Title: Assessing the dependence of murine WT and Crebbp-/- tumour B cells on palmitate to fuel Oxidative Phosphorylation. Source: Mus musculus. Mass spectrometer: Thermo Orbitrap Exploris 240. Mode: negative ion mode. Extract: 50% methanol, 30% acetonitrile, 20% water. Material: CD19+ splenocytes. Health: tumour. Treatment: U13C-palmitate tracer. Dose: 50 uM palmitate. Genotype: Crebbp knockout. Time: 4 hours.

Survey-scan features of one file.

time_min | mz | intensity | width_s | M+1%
16.27 | 165.058 | 6.5e4 | 4 | -
16.27 | 154.947 | 5.0e4 | 144 | -
16.29 | 377.983 | 6.2e4 | 63 | -
16.29 | 264.908 | 3.8e4 | 57 | -
16.32 | 246.930 | 6.3e4 | 136 | -
16.34 | 328.879 | 6.8e4 | 70 | -
16.36 | 224.916 | 8.0e4 | 78 | -
16.36 | 165.058 | 6.8e4 | 12 | -
16.36 | 294.912 | 5.3e4 | 156 | -
16.36 | 234.945 | 4.9e4 | 83 | -
16.39 | 94.993 | 3.8e5 | 24 | -
16.42 | 180.958 | 9.5e4 | 196 | -
16.42 | 118.952 | 4.0e4 | 147 | -
16.44 | 162.960 | 1.9e5 | 10 | -
16.45 | 73.030 | 4.5e5 | 21 | -
16.47 | 258.891 | 3.6e4 | 131 | -
16.49 | 262.907 | 1.1e5 | 135 | -
16.49 | 158.944 | 5.1e4 | 97 | -
16.50 | 91.022 | 4.8e5 | 9 | -
16.50 | 222.915 | 1.5e5 | 201 | -
16.53 | 165.058 | 6.5e4 | 6 | -
16.53 | 196.936 | 5.2e4 | 194 | -
16.55 | 103.999 | 4.7e4 | 173 | -
16.60 | 162.960 | 1.7e5 | 5 | -
16.63 | 194.906 | 7.0e5 | 4 | -
16.63 | 117.929 | 1.1e5 | 4 | -
16.63 | 195.906 | 1.0e5 | 4 | -
16.65 | 81.046 | 3.6e5 | 18 | -
16.70 | 162.960 | 1.6e5 | 5 | -
16.71 | 286.014 | 5.3e4 | 195 | -
16.73 | 165.058 | 7.0e4 | 10 | -
16.75 | 116.929 | 6.5e5 | 6 | -
16.75 | 73.030 | 4.3e5 | 12 | -
16.75 | 117.929 | 7.1e4 | 6 | -
16.78 | 162.960 | 1.5e5 | 4 | -
16.81 | 165.058 | 6.8e4 | 9 | -
16.84 | 194.906 | 5.3e5 | 8 | -
16.84 | 91.022 | 5.0e5 | 63 | -
16.86 | 195.906 | 8.1e4 | 8 | -
16.88 | 162.960 | 1.4e5 | 16 | -
16.96 | 98.025 | 4.3e5 | 47 | -
16.97 | 73.030 | 4.5e5 | 35 | -
16.99 | 195.906 | 1.2e5 | 4 | -
16.99 | 165.058 | 6.1e4 | 7 | -
17.01 | 117.929 | 7.2e4 | 4 | -
17.01 | 114.934 | 3.9e4 | 5 | -
17.02 | 90.971 | 3.4e5 | 78 | -
17.09 | 134.986 | 3.7e4 | 173 | -
17.10 | 195.906 | 1.4e5 | 4 | -
17.10 | 117.929 | 9.7e4 | 4 | -
17.12 | 140.966 | 4.9e4 | 198 | -
17.14 | 345.009 | 4.0e4 | 177 | -
17.15 | 194.952 | 1.1e5 | 182 | -
17.19 | 147.030 | 3.8e4 | 223 | -
17.27 | 89.024 | 4.2e5 | 60 | -
17.28 | 156.943 | 1.4e5 | 199 | -
17.28 | 165.058 | 6.9e4 | 21 | -
17.32 | 94.993 | 3.8e5 | 33 | -
17.32 | 254.919 | 1.0e5 | 183 | -
17.36 | 154.960 | 4.5e4 | 173 | -
17.41 | 172.970 | 1.3e5 | 181 | -
17.43 | 116.929 | 6.5e5 | 4 | -
17.43 | 117.929 | 8.0e4 | 4 | -
17.44 | 162.960 | 1.1e5 | 13 | -
17.49 | 194.906 | 6.4e5 | 9 | -
17.49 | 117.929 | 1.2e5 | 4 | -
17.49 | 195.906 | 1.0e5 | 5 | -
17.53 | 90.971 | 3.4e5 | 33 | -
17.54 | 96.960 | 3.6e4 | 208 | -
17.56 | 169.098 | 4.0e5 | 113 | -
17.56 | 94.993 | 3.8e5 | 9 | -
17.56 | 250.948 | 1.6e5 | 189 | -
17.59 | 193.026 | 6.4e4 | 170 | -
17.61 | 165.058 | 7.3e4 | 9 | -
17.61 | 117.929 | 5.1e4 | 4 | -
17.62 | 96.970 | 3.9e5 | 23 | -
17.64 | 192.920 | 4.9e4 | 129 | -
17.74 | 94.993 | 3.8e5 | 11 | -
17.76 | 165.058 | 7.1e4 | 18 | -
17.79 | 169.098 | 4.3e5 | 12 | -
17.79 | 98.025 | 4.1e5 | 35 | -
17.79 | 191.020 | 1.3e5 | 184 | -
17.85 | 89.024 | 4.2e5 | 14 | -
17.85 | 90.971 | 3.6e5 | 26 | -
17.87 | 91.022 | 4.7e5 | 12 | -
17.92 | 96.970 | 3.8e5 | 22 | -
17.94 | 117.929 | 1.3e5 | 5 | -
17.94 | 195.906 | 1.0e5 | 4 | -
17.97 | 169.098 | 4.9e5 | 14 | -
17.97 | 94.993 | 3.8e5 | 14 | -
18.07 | 90.971 | 3.7e5 | 8 | -
18.07 | 165.058 | 6.7e4 | 18 | -
18.08 | 288.070 | 3.8e4 | 184 | -
18.10 | 169.098 | 5.0e5 | 9 | -
18.10 | 98.025 | 3.9e5 | 9 | -
18.11 | 91.022 | 4.7e5 | 8 | -
18.15 | 94.993 | 3.9e5 | 9 | -
18.16 | 116.929 | 5.0e5 | 4 | -
18.16 | 73.030 | 4.4e5 | 13 | -
18.16 | 117.929 | 6.4e4 | 5 | -
18.21 | 94.993 | 3.7e5 | 31 | -
18.23 | 98.025 | 4.0e5 | 14 | -
18.26 | 96.970 | 3.7e5 | 39 | -
18.28 | 580.258 | 6.5e4 | 194 | -
18.30 | 73.030 | 4.2e5 | 10 | -
18.30 | 165.058 | 6.6e4 | 9 | -
18.36 | 91.022 | 5.1e5 | 23 | -
18.36 | 162.960 | 8.5e4 | 7 | -
18.41 | 73.030 | 4.0e5 | 5 | -
18.46 | 98.025 | 4.2e5 | 14 | -
18.46 | 162.960 | 7.4e4 | 5 | -
18.48 | 165.058 | 6.9e4 | 8 | -
18.51 | 123.946 | 4.4e4 | 7 | -
18.53 | 162.960 | 8.2e4 | 11 | -
18.56 | 74.994 | 1.1e5 | 201 | -
18.57 | 91.022 | 4.6e5 | 4 | -
18.61 | 90.971 | 3.6e5 | 39 | -
18.66 | 165.058 | 6.1e4 | 6 | -
18.69 | 162.960 | 7.3e4 | 10 | -
18.70 | 91.022 | 4.6e5 | 9 | -
18.75 | 130.060 | 5.8e4 | 5 | -
18.77 | 98.025 | 4.0e5 | 26 | -
18.79 | 169.098 | 6.1e5 | 38 | -
18.79 | 194.906 | 2.0e5 | 4 | -
18.79 | 123.946 | 3.9e4 | 5 | -
18.79 | 188.954 | 3.7e4 | 175 | -
18.80 | 94.993 | 3.5e5 | 26 | -
18.82 | 168.961 | 4.2e4 | 168 | -
18.87 | 96.970 | 3.4e5 | 39 | -
18.90 | 91.022 | 5.1e5 | 14 | -
18.90 | 170.102 | 6.3e4 | 127 | -
18.92 | 90.971 | 3.5e5 | 22 | -
18.93 | 73.030 | 4.2e5 | 11 | -
18.98 | 130.061 | 5.6e4 | 31 | -
19.00 | 268.071 | 7.3e4 | 156 | -
19.00 | 114.952 | 4.0e4 | 127 | -
19.03 | 165.058 | 7.2e4 | 20 | -
19.05 | 305.994 | 8.6e4 | 175 | -
19.05 | 83.025 | 8.3e4 | 8 | -
19.08 | 266.038 | 5.3e4 | 131 | -
19.08 | 167.054 | 3.9e4 | 14 | -
19.10 | 135.093 | 6.6e5 | 5 | -
19.10 | 240.022 | 6.4e4 | 146 | -
19.10 | 371.966 | 4.9e4 | 33 | -
19.15 | 328.925 | 1.2e5 | 193 | -
19.16 | 264.037 | 4.1e4 | 121 | -
19.16 | 128.045 | 3.8e4 | 265 | -
19.18 | 162.960 | 1.4e5 | 16 | -
19.18 | 354.878 | 4.0e4 | 35 | -
19.19 | 473.283 | 1.2e5 | 19 | 29
19.19 | 411.958 | 4.3e4 | 23 | -
19.19 | 118.918 | 3.6e4 | 44 | -
19.21 | 190.016 | 6.6e4 | 14 | -
19.21 | 141.021 | 3.8e4 | 8 | -
19.23 | 81.046 | 7.2e5 | 11 | -
19.23 | 165.021 | 2.4e5 | 14 | 9
19.23 | 444.199 | 1.4e5 | 48 | -
19.23 | 166.016 | 9.2e4 | 22 | -
19.23 | 169.060 | 6.2e4 | 18 | -
19.23 | 155.044 | 5.9e4 | 20 | -
19.23 | 226.181 | 5.3e4 | 16 | -
19.23 | 275.093 | 4.8e4 | 19 | -
19.23 | 294.904 | 3.9e4 | 25 | -
19.24 | 140.025 | 6.1e5 | 19 | 8
19.24 | 235.121 | 3.2e5 | 16 | 15
19.24 | 292.192 | 8.3e4 | 19 | -
19.24 | 111.000 | 4.8e4 | 20 | -
19.24 | 90.010 | 4.7e4 | 15 | -
19.24 | 307.995 | 4.0e4 | 26 | -
19.24 | 172.993 | 3.8e4 | 34 | -
19.26 | 189.132 | 4.2e5 | 18 | 12
19.26 | 361.260 | 2.6e5 | 15 | 13
19.26 | 221.155 | 2.0e5 | 17 | 16
19.26 | 308.057 | 9.1e4 | 195 | -
19.26 | 377.983 | 8.9e4 | 33 | -
19.26 | 117.929 | 5.1e4 | 60 | -
19.26 | 355.187 | 5.0e4 | 12 | -
19.26 | 141.021 | 4.4e4 | 5 | -
19.27 | 205.160 | 4.7e5 | 20 | 15
19.27 | 228.932 | 1.4e5 | 34 | -
19.27 | 421.227 | 1.3e5 | 25 | -
19.27 | 533.388 | 1.0e5 | 10 | 37
19.27 | 593.355 | 5.7e4 | 15 | 44
19.27 | 314.886 | 5.5e4 | 40 | -
19.29 | 165.058 | 9.7e4 | 15 | -
19.29 | 188.939 | 8.9e4 | 50 | -
19.29 | 173.957 | 8.8e4 | 30 | -
19.29 | 499.204 | 5.0e4 | 91 | -
19.30 | 162.960 | 1.5e5 | 20 | -
19.30 | 174.955 | 6.7e4 | 26 | -
19.30 | 336.327 | 5.7e4 | 15 | -
19.32 | 312.011 | 2.2e5 | 38 | -
19.32 | 154.947 | 1.5e5 | 28 | -
19.35 | 232.925 | 1.0e5 | 26 | -
19.35 | 165.058 | 8.6e4 | 4 | -
19.35 | 406.902 | 7.4e4 | 32 | -
19.35 | 183.082 | 4.6e4 | 14 | -
19.35 | 167.054 | 3.9e4 | 23 | -
19.35 | 194.940 | 3.6e4 | 46 | -
19.37 | 272.019 | 2.1e5 | 42 | -
19.37 | 290.029 | 1.6e5 | 43 | -
19.37 | 527.133 | 5.4e4 | 45 | -
19.37 | 204.913 | 4.0e4 | 35 | -
19.37 | 244.906 | 3.9e4 | 39 | -
19.38 | 73.030 | 5.1e5 | 32 | -
19.38 | 160.077 | 3.8e4 | 21 | -
19.40 | 194.906 | 5.1e5 | 97 | -
19.40 | 195.906 | 7.1e4 | 58 | -
19.41 | 98.025 | 5.3e5 | 35 | -
19.41 | 106.041 | 1.7e5 | 3 | -
19.49 | 165.058 | 1.0e5 | 9 | -
19.51 | 235.954 | 5.8e4 | 42 | -
19.52 | 166.057 | 6.8e4 | 6 | -
19.57 | 157.123 | 6.5e5 | 18 | -
19.57 | 106.041 | 2.2e5 | 4 | -
19.57 | 91.030 | 5.2e4 | 8 | -
19.59 | 73.030 | 4.9e5 | 4 | -
19.59 | 165.058 | 9.0e4 | 8 | -
19.65 | 73.030 | 4.9e5 | 8 | -
19.67 | 320.896 | 5.9e4 | 49 | -
19.71 | 186.104 | 7.1e5 | 6 | -
19.76 | 116.035 | 4.1e4 | 7 | -
19.78 | 106.041 | 1.5e5 | 7 | -
19.82 | 73.030 | 5.5e5 | 25 | -
19.89 | 165.058 | 1.1e5 | 16 | -
19.89 | 126.905 | 1.0e5 | 36 | -
19.89 | 176.010 | 6.8e4 | 91 | -
19.90 | 280.903 | 3.9e4 | 36 | -
19.93 | 116.035 | 4.1e4 | 8 | -
20.00 | 166.057 | 1.0e5 | 7 | -
20.03 | 336.898 | 9.2e4 | 118 | 29
20.03 | 358.880 | 3.9e4 | 82 | -
20.04 | 166.051 | 4.7e4 | 10 | -
20.07 | 165.058 | 1.0e5 | 16 | -
20.09 | 116.035 | 3.7e4 | 9 | -
20.15 | 272.883 | 6.7e4 | 96 | -
20.22 | 166.051 | 4.6e4 | 8 | -
20.26 | 116.035 | 4.4e4 | 11 | -
20.34 | 275.935 | 5.7e4 | 99 | -
20.41 | 106.041 | 2.3e5 | 8 | -
20.41 | 258.921 | 1.4e5 | 136 | -
20.41 | 344.150 | 3.7e4 | 42 | -
20.42 | 166.057 | 1.0e5 | 8 | -
20.45 | 166.051 | 5.0e4 | 21 | -
20.53 | 340.203 | 3.6e4 | 145 | -
20.55 | 116.035 | 3.6e4 | 7 | -
20.56 | 197.958 | 6.0e4 | 146 | -
20.58 | 276.932 | 1.7e5 | 163 | -
20.59 | 73.030 | 5.5e5 | 39 | -
20.59 | 277.931 | 3.9e4 | 112 | -
20.59 | 257.925 | 3.6e4 | 87 | -
20.61 | 106.041 | 1.0e5 | 5 | -
20.62 | 116.035 | 4.3e4 | 8 | -
20.69 | 106.041 | 2.8e5 | 4 | -
20.70 | 325.311 | 3.7e4 | 100 | -
20.75 | 116.035 | 4.6e4 | 23 | -
20.80 | 166.050 | 4.2e4 | 38 | -
20.83 | 106.041 | 5.5e5 | 4 | -
20.83 | 83.025 | 1.9e5 | 4 | -
20.83 | 91.030 | 8.7e4 | 5 | -
20.83 | 82.041 | 5.8e4 | 12 | -
20.83 | 92.025 | 5.4e4 | 6 | -
20.83 | 123.056 | 5.2e4 | 6 | -
20.84 | 165.058 | 1.2e5 | 77 | 17
20.86 | 242.961 | 3.7e4 | 112 | -
20.94 | 73.030 | 5.6e5 | 11 | -
20.94 | 138.988 | 3.7e4 | 180 | -
21.00 | 180.034 | 3.6e4 | 7 | -
21.02 | 98.025 | 6.1e5 | 97 | -
21.02 | 81.045 | 7.8e4 | 5 | -
21.09 | 73.030 | 5.5e5 | 15 | -
21.09 | 106.041 | 1.8e5 | 7 | -
21.23 | 313.286 | 7.1e4 | 24 | -
21.31 | 98.025 | 6.3e5 | 18 | -
21.33 | 166.050 | 5.1e4 | 23 | -
21.38 | 73.030 | 5.6e5 | 29 | -
21.44 | 469.012 | 3.6e4 | 127 | -
21.52 | 116.035 | 4.3e4 | 13 | -
21.55 | 106.041 | 2.4e5 | 4 | -
21.56 | 165.058 | 1.1e5 | 12 | -
21.58 | 166.050 | 5.4e4 | 26 | -
21.69 | 106.041 | 1.2e5 | 7 | -
21.78 | 116.035 | 4.3e4 | 17 | -
21.83 | 98.025 | 6.2e5 | 9 | -
21.84 | 165.058 | 1.1e5 | 25 | -
21.91 | 73.030 | 5.5e5 | 13 | -
21.92 | 116.035 | 3.7e4 | 7 | -
21.97 | 141.021 | 3.7e4 | 9 | -
22.00 | 116.035 | 4.7e4 | 13 | -
22.03 | 166.051 | 5.3e4 | 13 | -
22.05 | 106.041 | 1.1e5 | 5 | -
22.11 | 166.050 | 5.3e4 | 36 | -
22.27 | 116.035 | 3.9e4 | 10 | -
22.34 | 98.025 | 6.1e5 | 14 | -
22.36 | 166.057 | 1.2e5 | 4 | -
22.36 | 166.061 | 4.1e4 | 21 | -
22.41 | 73.030 | 5.4e5 | 28 | -
22.44 | 106.041 | 1.0e5 | 7 | -
22.47 | 166.050 | 5.3e4 | 16 | -
22.49 | 116.035 | 3.8e4 | 4 | -
22.53 | 73.030 | 5.4e5 | 24 | -
22.53 | 328.016 | 4.4e4 | 90 | -
22.61 | 166.050 | 5.4e4 | 21 | -
22.66 | 106.041 | 2.7e5 | 5 | -
22.66 | 83.025 | 8.2e4 | 5 | -
22.66 | 91.030 | 5.1e4 | 8 | -
22.74 | 98.025 | 6.1e5 | 10 | -
22.85 | 98.025 | 6.1e5 | 5 | -
